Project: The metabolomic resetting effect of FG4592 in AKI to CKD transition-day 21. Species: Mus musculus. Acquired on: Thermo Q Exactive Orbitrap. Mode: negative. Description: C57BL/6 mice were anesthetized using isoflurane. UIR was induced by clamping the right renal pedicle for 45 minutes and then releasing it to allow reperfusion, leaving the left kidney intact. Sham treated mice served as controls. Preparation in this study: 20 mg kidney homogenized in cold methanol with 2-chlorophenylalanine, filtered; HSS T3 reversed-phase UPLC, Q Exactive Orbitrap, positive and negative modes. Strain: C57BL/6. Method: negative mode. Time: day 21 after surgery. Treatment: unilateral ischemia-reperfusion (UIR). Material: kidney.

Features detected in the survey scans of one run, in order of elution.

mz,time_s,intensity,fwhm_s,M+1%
164.057,316,2.1e5,4,-
224.056,316,1.0e5,4,-
125.045,316,5.3e4,6,-
117.909,316,4.5e4,14,-
243.135,317,5.0e4,4,-
153.041,317,4.6e4,7,-
170.081,317,4.3e4,7,-
360.072,318,4.7e5,3,12
324.798,318,2.3e5,7,-
326.796,318,1.8e5,8,-
237.091,318,1.6e5,4,-
260.822,318,1.5e5,10,13
322.801,318,1.1e5,8,-
328.793,318,7.8e4,8,-
264.817,318,6.3e4,9,-
189.112,318,3.8e4,6,-
446.970,319,3.6e5,5,13
444.973,319,3.2e5,5,17
251.079,319,3.0e5,3,8
158.977,319,6.6e5,6,-
222.897,319,5.3e5,13,-
224.894,319,4.9e5,14,5
351.069,320,5.6e4,4,-
585.617,320,5.4e4,4,53
335.066,320,6.2e4,2,-
269.078,320,5.3e4,3,-
565.614,320,5.2e4,3,40
381.970,321,4.5e4,7,-
383.967,321,4.5e4,6,-
486.078,321,4.1e4,6,-
137.023,321,2.3e5,3,-
894.168,321,4.1e4,5,-
561.108,321,3.8e4,6,83
188.092,321,6.6e5,6,10
297.119,322,1.5e5,4,11
357.090,322,1.3e5,6,-
251.114,322,6.6e4,3,-
104.034,323,2.3e5,19,-
737.640,323,4.8e4,5,71
383.115,323,4.9e5,4,14
117.018,323,2.4e5,23,-
144.065,323,1.9e5,26,-
147.029,323,1.6e5,61,-
266.090,323,8.2e4,3,-
397.094,323,5.9e4,3,-
140.070,323,4.3e4,3,-
129.054,324,3.3e5,31,-
257.078,324,3.2e5,4,9
125.034,324,2.6e5,74,-
190.054,324,5.9e4,6,-
571.131,324,5.4e4,2,-
288.055,324,4.8e4,4,-
304.014,324,4.4e4,4,-
202.108,324,4.0e4,9,-
252.088,325,5.5e5,4,18
293.055,325,2.8e5,7,12
320.074,325,1.6e5,3,-
303.084,325,7.8e4,5,-
343.995,325,5.7e4,9,-
251.104,325,5.3e4,5,-
717.636,325,3.7e4,6,-
231.044,325,3.7e4,3,-
116.927,326,6.4e5,5,-
195.905,326,1.3e5,20,-
210.931,326,6.6e4,7,-
161.081,326,4.8e4,10,-
152.001,326,4.0e4,8,-
194.905,326,8.0e5,19,-
193.061,326,2.9e5,6,9
227.997,326,2.5e5,4,-
199.097,326,5.6e4,15,-
431.076,326,5.2e4,8,-
196.061,326,4.2e4,6,-
597.622,326,4.1e4,3,-
188.056,326,4.1e4,7,-
232.028,327,6.7e5,9,-
278.052,327,2.7e5,8,23
274.094,327,2.2e5,29,15
308.099,327,1.8e5,7,20
165.068,327,1.6e5,8,-
208.934,327,1.6e5,6,-
218.103,327,1.5e5,10,-
442.075,327,1.2e5,5,27
210.077,327,1.0e5,8,-
289.050,327,9.6e4,5,-
411.110,327,9.3e4,3,-
148.006,327,9.3e4,7,-
191.019,327,8.8e4,7,-
466.172,327,7.8e4,4,-
269.015,327,7.7e4,8,-
349.151,327,6.7e4,9,-
278.034,327,6.4e4,5,-
289.039,327,5.9e4,10,-
259.130,327,5.4e4,7,-
413.103,327,5.3e4,6,-
338.037,327,4.9e4,5,-
593.117,327,4.9e4,4,-
745.140,327,4.5e4,6,-
124.006,327,4.5e4,11,-
229.119,327,4.2e4,7,-
260.060,327,4.2e4,5,-
304.050,327,4.1e4,5,-
365.002,327,4.0e4,6,-
214.108,327,3.9e4,7,-
134.893,328,7.5e5,13,-
115.919,328,6.6e5,7,-
129.054,328,5.5e5,4,-
337.070,328,5.1e5,7,18
136.890,328,2.6e5,32,-
232.059,328,2.6e5,7,-
195.050,328,2.5e5,8,-
263.996,328,2.2e5,6,-
294.030,328,2.2e5,8,-
147.029,328,1.9e5,18,-
133.013,328,1.6e5,8,-
145.049,328,1.6e5,68,-
246.994,328,1.5e5,6,-
274.039,328,1.4e5,3,-
215.032,328,1.2e5,6,-
397.126,328,1.1e5,7,33
342.083,328,9.7e4,4,-
132.922,328,8.1e4,6,-
218.012,328,7.1e4,4,-
262.076,328,6.9e4,7,-
486.078,328,6.5e4,3,-
100.932,328,6.4e4,7,-
312.003,328,6.1e4,9,-
318.066,328,5.7e4,4,-
180.033,328,5.4e4,9,-
82.953,328,5.1e4,11,-
172.061,328,4.4e4,6,-
240.000,328,4.4e4,5,-
256.042,328,4.1e4,4,-
344.135,328,4.0e4,6,-
313.998,328,3.9e4,3,-
286.039,328,3.8e4,5,-
734.147,328,3.7e4,9,-
191.082,328,3.5e4,6,-
116.927,329,6.3e5,6,-
174.022,329,1.5e5,7,-
206.996,329,1.5e5,6,-
346.064,329,1.1e5,4,-
319.045,329,8.3e4,4,-
319.990,329,5.8e4,4,-
729.643,329,5.7e4,8,-
192.911,329,4.3e4,21,-
364.017,329,3.9e4,3,-
116.070,330,5.3e5,24,-
416.585,330,7.9e4,4,38
284.066,330,7.3e4,3,-
387.167,330,5.0e4,6,-
260.024,330,4.9e4,8,-
367.030,330,4.5e4,3,-
142.086,330,3.7e4,13,-
158.977,330,5.7e5,9,-
347.099,330,4.7e5,8,14
134.046,330,4.6e5,21,-
112.984,330,4.5e5,15,-
296.100,330,1.9e5,5,-
364.089,330,1.8e5,8,17
379.115,330,1.4e5,10,-
300.182,330,1.0e5,3,-
301.093,330,6.9e4,7,-
167.070,330,3.8e4,8,-
134.894,331,5.1e5,4,-
130.050,331,2.3e5,14,-
234.081,331,7.3e4,11,-
167.045,331,4.0e4,33,-
159.084,332,1.5e5,8,-
568.608,332,5.1e4,5,-
158.977,332,5.4e5,4,-
263.023,332,2.4e5,10,13
263.097,332,1.9e5,12,15
264.001,332,8.0e4,4,-
725.137,332,4.5e4,4,-
593.117,332,4.3e4,3,-
400.921,332,4.0e4,12,-
281.108,333,7.7e4,10,-
233.032,333,5.5e4,9,-
176.057,333,5.1e4,8,-
199.006,333,4.8e4,6,-
577.620,333,4.6e4,3,-
410.149,333,4.5e4,4,-
411.110,333,3.8e4,3,-
402.918,333,4.5e4,6,-
588.611,334,5.7e4,3,39
441.093,334,5.1e4,3,-
289.050,334,9.7e4,4,-
188.001,334,9.5e4,8,-
202.054,334,7.6e4,11,-
243.992,334,5.4e4,10,-
209.045,334,4.7e4,5,-
572.116,335,5.4e4,3,-
341.085,335,5.2e4,3,-
573.114,335,7.4e4,4,42
326.088,335,1.3e5,4,-
221.093,335,4.6e4,6,-
585.120,335,4.3e4,4,55
414.044,335,3.8e4,4,-
300.182,336,8.7e4,3,18
